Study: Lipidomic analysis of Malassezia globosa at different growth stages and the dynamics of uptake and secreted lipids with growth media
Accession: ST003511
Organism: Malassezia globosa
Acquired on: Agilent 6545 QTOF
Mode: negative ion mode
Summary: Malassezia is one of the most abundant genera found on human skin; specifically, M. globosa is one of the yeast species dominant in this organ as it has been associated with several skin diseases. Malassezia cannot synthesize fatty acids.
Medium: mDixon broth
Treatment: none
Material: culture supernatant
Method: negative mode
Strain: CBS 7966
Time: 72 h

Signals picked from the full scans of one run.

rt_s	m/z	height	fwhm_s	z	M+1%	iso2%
1764	132.879	1.1e3	7	-	-	-
1765	221.800	1.6e3	8	-	-	-
1766	152.020	1.8e3	3	-	-	-
1766	109.041	1.4e3	2	-	-	-
1766	180.013	1.3e3	4	-	-	-
1767	204.017	1.1e3	4	-	-	-
1770	160.008	1.2e3	4	-	-	-
1770	134.877	9.7e2	4	-	-	-
1770	175.024	9.3e2	4	-	-	-
1770	130.017	1.5e3	7	-	-	-
1770	180.013	8.9e2	8	-	-	-
1772	180.924	1.1e3	3	-	-	-
1773	219.030	9.2e2	5	-	-	-
1774	114.936	1.5e3	2	-	-	-
1776	119.025	9.5e2	4	-	-	-
1777	146.962	1.5e3	3	-	-	-
1778	107.025	1.7e3	3	-	-	-
1780	134.877	9.9e2	4	-	-	-
1780	1057.862	1.2e3	3	-	-	-
1780	284.269	1.1e3	4	-	-	-
1783	232.764	1.1e3	3	-	-	-
1783	220.027	1.2e3	2	-	-	-
1783	202.019	1.1e3	2	-	-	-
1784	157.015	9.0e2	5	-	-	-
1786	223.021	1.0e3	14	-	-	-
1786	225.796	1.3e3	15	-	-	-
1787	134.877	9.3e2	3	-	-	-
1788	175.023	1.2e3	2	-	-	-
1788	166.908	1.0e3	5	-	-	-
1790	132.879	9.3e2	11	-	-	-
1790	203.016	1.2e3	7	-	-	-
1792	203.017	1.0e3	4	-	-	-
1792	163.909	9.9e2	3	-	-	-
1792	107.013	9.1e2	5	-	-	-
1794	161.004	1.4e3	4	-	-	-
1796	223.020	1.1e3	6	-	-	-
1796	174.828	1.4e3	4	-	-	-
1798	206.013	9.3e2	3	-	-	-
1798	134.877	9.1e2	2	-	-	-
1799	127.897	1.2e3	1	-	-	-
